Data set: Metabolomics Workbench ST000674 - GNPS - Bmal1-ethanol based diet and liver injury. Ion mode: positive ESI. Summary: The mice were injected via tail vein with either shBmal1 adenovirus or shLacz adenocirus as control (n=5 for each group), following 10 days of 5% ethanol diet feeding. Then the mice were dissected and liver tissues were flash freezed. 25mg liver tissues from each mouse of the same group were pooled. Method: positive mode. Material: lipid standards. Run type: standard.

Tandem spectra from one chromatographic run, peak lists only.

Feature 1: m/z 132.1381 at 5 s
productMz=55.028 h=2,
productMz=58.065 h=11,
productMz=70.065 h=2,
productMz=72.079 h=4,
productMz=73.038 h=11,
productMz=73.090 h=2,
productMz=74.060 h=2,
productMz=86.094 h=100,
productMz=90.088 h=5,
productMz=97.073 h=4,
productMz=100.111 h=5,
productMz=114.098 h=3,
productMz=114.123 h=6,
productMz=115.083 h=32,
productMz=115.132 h=5

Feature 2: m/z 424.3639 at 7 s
productMz=85.099 h=1,
productMz=89.063 h=11,
productMz=102.130 h=1,
productMz=133.087 h=18,
productMz=177.116 h=5,
productMz=195.114 h=1,
productMz=239.151 h=93,
productMz=239.182 h=1,
productMz=325.296 h=2,
productMz=364.061 h=3,
productMz=407.337 h=34,
productMz=424.369 h=100

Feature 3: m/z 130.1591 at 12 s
productMz=74.099 h=7,
productMz=86.094 h=1,
productMz=88.114 h=21,
productMz=130.159 h=100

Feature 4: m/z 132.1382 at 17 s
productMz=55.031 h=3,
productMz=58.066 h=12,
productMz=62.928 h=2,
productMz=70.065 h=2,
productMz=72.080 h=5,
productMz=73.039 h=9,
productMz=74.059 h=2,
productMz=86.094 h=100,
productMz=90.089 h=5,
productMz=97.073 h=2,
productMz=100.109 h=5,
productMz=103.953 h=1,
productMz=114.098 h=3,
productMz=114.123 h=7,
productMz=115.082 h=32,
productMz=115.130 h=4

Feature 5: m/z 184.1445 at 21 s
productMz=56.051 h=3,
productMz=58.074 h=3,
productMz=59.059 h=14,
productMz=59.067 h=28,
productMz=65.036 h=7,
productMz=78.044 h=4,
productMz=82.995 h=50,
productMz=84.078 h=100,
productMz=91.052 h=13,
productMz=100.105 h=9,
productMz=101.104 h=59,
productMz=124.016 h=5,
productMz=125.049 h=5,
productMz=138.055 h=37,
productMz=142.043 h=27,
productMz=142.055 h=11,
productMz=142.124 h=11,
productMz=142.965 h=11,
productMz=148.032 h=11,
productMz=149.022 h=39,
productMz=166.041 h=59,
productMz=167.065 h=12

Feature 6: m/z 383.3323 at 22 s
productMz=135.003 h=11,
productMz=137.007 h=4,
productMz=155.052 h=4,
productMz=181.084 h=4,
productMz=186.999 h=4,
productMz=219.024 h=6,
productMz=219.061 h=11,
productMz=219.097 h=19,
productMz=262.979 h=7,
productMz=263.148 h=4,
productMz=293.159 h=3,
productMz=299.014 h=5,
productMz=301.017 h=14,
productMz=301.065 h=11,
productMz=301.096 h=14,
productMz=301.139 h=70,
productMz=301.210 h=22,
productMz=322.983 h=8,
productMz=323.061 h=5,
productMz=323.181 h=10,
productMz=325.282 h=4,
productMz=383.331 h=100

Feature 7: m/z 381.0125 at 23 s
productMz=104.996 h=6,
productMz=135.003 h=77,
productMz=186.993 h=7,
productMz=217.005 h=10,
productMz=217.050 h=1,
productMz=217.083 h=8,
productMz=269.006 h=2,
productMz=299.009 h=100,
productMz=299.045 h=3,
productMz=299.164 h=3,
productMz=381.017 h=12

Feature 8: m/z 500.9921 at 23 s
productMz=104.993 h=20,
productMz=172.979 h=5,
productMz=172.992 h=3,
productMz=186.995 h=69,
productMz=254.984 h=45,
productMz=268.999 h=100,
productMz=292.976 h=4,
productMz=336.979 h=9,
productMz=336.996 h=3,
productMz=350.992 h=6,
productMz=418.969 h=2,
productMz=418.990 h=32,
productMz=433.009 h=29,
productMz=500.997 h=65

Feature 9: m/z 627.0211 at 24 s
productMz=105.027 h=1,
productMz=128.955 h=5,
productMz=135.003 h=34,
productMz=186.999 h=26,
productMz=217.085 h=3,
productMz=238.930 h=3,
productMz=268.999 h=30,
productMz=299.009 h=100,
productMz=299.096 h=6,
productMz=342.920 h=2,
productMz=381.018 h=9,
productMz=381.087 h=9,
productMz=402.922 h=12,
productMz=402.939 h=16,
productMz=433.001 h=5,
productMz=463.002 h=27,
productMz=463.023 h=31,
productMz=545.003 h=5,
productMz=545.024 h=32,
productMz=566.931 h=11,
productMz=627.021 h=84

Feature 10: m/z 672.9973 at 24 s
productMz=262.892 h=1,
productMz=262.981 h=45,
productMz=269.003 h=3,
productMz=314.988 h=2,
productMz=344.904 h=2,
productMz=344.986 h=95,
productMz=426.989 h=15,
productMz=508.990 h=78,
productMz=552.972 h=3,
productMz=590.977 h=7,
productMz=591.002 h=13,
productMz=612.994 h=2,
productMz=670.849 h=3,
productMz=672.996 h=100

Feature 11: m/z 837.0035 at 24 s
productMz=262.986 h=12,
productMz=344.980 h=59,
productMz=426.994 h=12,
productMz=433.009 h=5,
productMz=508.988 h=78,
productMz=509.013 h=17,
productMz=590.999 h=54,
productMz=672.906 h=3,
productMz=672.997 h=57,
productMz=728.840 h=4,
productMz=754.966 h=11,
productMz=754.991 h=21,
productMz=836.993 h=6,
productMz=837.014 h=100

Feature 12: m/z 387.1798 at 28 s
productMz=69.035 h=2,
productMz=77.041 h=3,
productMz=79.057 h=3,
productMz=93.070 h=2,
productMz=103.054 h=2,
productMz=105.071 h=100,
productMz=119.048 h=3,
productMz=121.066 h=12,
productMz=129.052 h=2,
productMz=147.063 h=2,
productMz=267.122 h=6,
productMz=281.100 h=1,
productMz=281.107 h=1,
productMz=369.179 h=2,
productMz=387.184 h=92

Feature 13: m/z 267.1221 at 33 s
productMz=69.035 h=42,
productMz=69.040 h=50,
productMz=77.042 h=71,
productMz=83.049 h=55,
productMz=91.052 h=19,
productMz=93.067 h=29,
productMz=93.073 h=58,
productMz=98.984 h=100,
productMz=147.069 h=49

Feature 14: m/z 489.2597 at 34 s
productMz=60.052 h=1,
productMz=60.085 h=3,
productMz=74.098 h=13,
productMz=86.063 h=3,
productMz=101.072 h=7,
productMz=102.129 h=27,
productMz=103.086 h=31,
productMz=103.130 h=11,
productMz=119.088 h=2,
productMz=469.166 h=5,
productMz=489.266 h=100

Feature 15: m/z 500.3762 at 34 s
productMz=59.052 h=7,
productMz=69.040 h=3,
productMz=88.115 h=11,
productMz=105.072 h=39,
productMz=111.055 h=1,
productMz=113.072 h=17,
productMz=114.091 h=35,
productMz=121.067 h=25,
productMz=129.050 h=2,
productMz=175.133 h=9,
productMz=267.126 h=13,
productMz=346.942 h=2,
productMz=374.976 h=20,
productMz=387.184 h=100,
productMz=387.207 h=15,
productMz=440.113 h=2,
productMz=465.176 h=14,
productMz=465.212 h=7,
productMz=483.182 h=8,
productMz=483.350 h=33

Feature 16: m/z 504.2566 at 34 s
productMz=88.115 h=100,
productMz=89.075 h=19,
productMz=89.121 h=46,
productMz=117.105 h=22,
productMz=118.088 h=72,
productMz=118.122 h=48,
productMz=119.084 h=64,
productMz=416.227 h=28,
productMz=469.247 h=15

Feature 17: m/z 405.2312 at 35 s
productMz=69.036 h=2,
productMz=83.051 h=1,
productMz=93.071 h=3,
productMz=94.074 h=1,
productMz=105.071 h=25,
productMz=106.074 h=14,
productMz=111.046 h=1,
productMz=119.050 h=1,
productMz=121.066 h=17,
productMz=122.069 h=10,
productMz=129.055 h=3,
productMz=130.060 h=1,
productMz=147.066 h=4,
productMz=148.069 h=2,
productMz=267.125 h=6,
productMz=268.128 h=9,
productMz=281.104 h=1,
productMz=282.106 h=2,
productMz=370.173 h=3,
productMz=387.183 h=3,
productMz=388.186 h=100

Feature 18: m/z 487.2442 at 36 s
productMz=59.062 h=5,
productMz=83.087 h=12,
productMz=100.113 h=85,
productMz=101.073 h=30,
productMz=101.110 h=100,
productMz=105.071 h=11,
productMz=106.077 h=4,
productMz=121.063 h=7,
productMz=387.175 h=9,
productMz=388.181 h=43,
productMz=426.975 h=5,
productMz=427.140 h=5,
productMz=442.218 h=10,
productMz=470.212 h=9

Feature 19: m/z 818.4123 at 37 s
productMz=105.069 h=1,
productMz=119.086 h=11,
productMz=135.080 h=3,
productMz=267.125 h=3,
productMz=281.139 h=5,
productMz=295.122 h=1,
productMz=387.181 h=25,
productMz=397.204 h=2,
productMz=404.208 h=13,
productMz=415.213 h=100,
productMz=432.240 h=48,
productMz=818.411 h=26

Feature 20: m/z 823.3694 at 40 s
productMz=409.164 h=23,
productMz=437.195 h=100,
productMz=823.375 h=36

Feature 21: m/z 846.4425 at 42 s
productMz=119.085 h=10,
productMz=135.081 h=2,
productMz=281.140 h=5,
productMz=295.121 h=1,
productMz=397.204 h=3,
productMz=415.211 h=100,
productMz=432.238 h=42,
productMz=846.441 h=25

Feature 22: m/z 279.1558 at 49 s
productMz=54.988 h=2,
productMz=71.956 h=1,
productMz=98.976 h=100,
productMz=149.023 h=14,
productMz=158.997 h=54,
productMz=159.033 h=42,
productMz=171.033 h=1,
productMz=173.053 h=1,
productMz=177.042 h=1,
productMz=183.037 h=1,
productMz=201.046 h=22,
productMz=205.083 h=2,
productMz=219.019 h=7,
productMz=219.055 h=16,
productMz=219.091 h=11

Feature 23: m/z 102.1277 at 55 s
productMz=58.070 h=5,
productMz=58.087 h=1,
productMz=60.048 h=100,
productMz=60.085 h=13,
productMz=74.100 h=7,
productMz=102.130 h=83

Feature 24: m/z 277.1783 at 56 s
productMz=54.987 h=6,
productMz=54.995 h=5,
productMz=98.976 h=100,
productMz=157.017 h=93,
productMz=157.058 h=2,
productMz=158.013 h=25,
productMz=158.996 h=18,
productMz=159.031 h=13,
productMz=179.112 h=2,
productMz=199.034 h=1,
productMz=203.094 h=4,
productMz=216.945 h=4,
productMz=216.987 h=3,
productMz=217.040 h=25,
productMz=217.075 h=14,
productMz=235.167 h=3

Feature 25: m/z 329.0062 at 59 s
productMz=59.061 h=2,
productMz=80.974 h=5,
productMz=98.985 h=100,
productMz=100.990 h=2,
productMz=118.939 h=2,
productMz=128.951 h=7,
productMz=162.927 h=13,
productMz=174.993 h=36,
productMz=176.990 h=12,
productMz=206.930 h=3,
productMz=209.042 h=6,
productMz=222.889 h=12,
productMz=242.157 h=4,
productMz=247.003 h=6,
productMz=250.999 h=23,
productMz=251.021 h=3,
productMz=252.999 h=29,
productMz=292.860 h=8,
productMz=310.938 h=5,
productMz=329.005 h=81

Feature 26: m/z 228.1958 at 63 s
productMz=95.085 h=14,
productMz=97.103 h=9,
productMz=105.030 h=15,
productMz=109.063 h=5,
productMz=149.061 h=20,
productMz=175.154 h=25,
productMz=193.087 h=26,
productMz=193.151 h=26,
productMz=211.126 h=7,
productMz=211.167 h=21,
productMz=228.193 h=100

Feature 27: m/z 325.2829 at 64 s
productMz=59.065 h=7,
productMz=69.070 h=3,
productMz=88.115 h=5,
productMz=104.991 h=5,
productMz=149.020 h=14,
productMz=150.025 h=13,
productMz=163.145 h=3,
productMz=180.177 h=32,
productMz=198.162 h=7,
productMz=201.045 h=4,
productMz=206.092 h=6,
productMz=208.169 h=54,
productMz=220.963 h=6,
productMz=220.978 h=10,
productMz=226.175 h=17,
productMz=264.975 h=17,
productMz=280.105 h=9,
productMz=280.164 h=13,
productMz=280.184 h=6,
productMz=308.176 h=15,
productMz=308.259 h=7,
productMz=325.281 h=100

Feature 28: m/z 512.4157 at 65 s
productMz=59.062 h=1,
productMz=89.061 h=9,
productMz=133.085 h=11,
productMz=177.114 h=8,
productMz=195.124 h=1,
productMz=327.203 h=40,
productMz=495.363 h=2,
productMz=495.385 h=8,
productMz=495.411 h=1,
productMz=512.415 h=100

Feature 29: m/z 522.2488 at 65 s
productMz=105.071 h=47,
productMz=119.047 h=13,
productMz=385.167 h=9,
productMz=462.053 h=15,
productMz=505.208 h=100,
productMz=505.235 h=52,
productMz=522.257 h=21

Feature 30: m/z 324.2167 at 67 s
productMz=88.111 h=3,
productMz=149.023 h=56,
productMz=187.147 h=5,
productMz=201.047 h=12,
productMz=205.084 h=26,
productMz=279.095 h=31,
productMz=279.156 h=37,
productMz=279.174 h=8,
productMz=307.139 h=9,
productMz=324.218 h=100
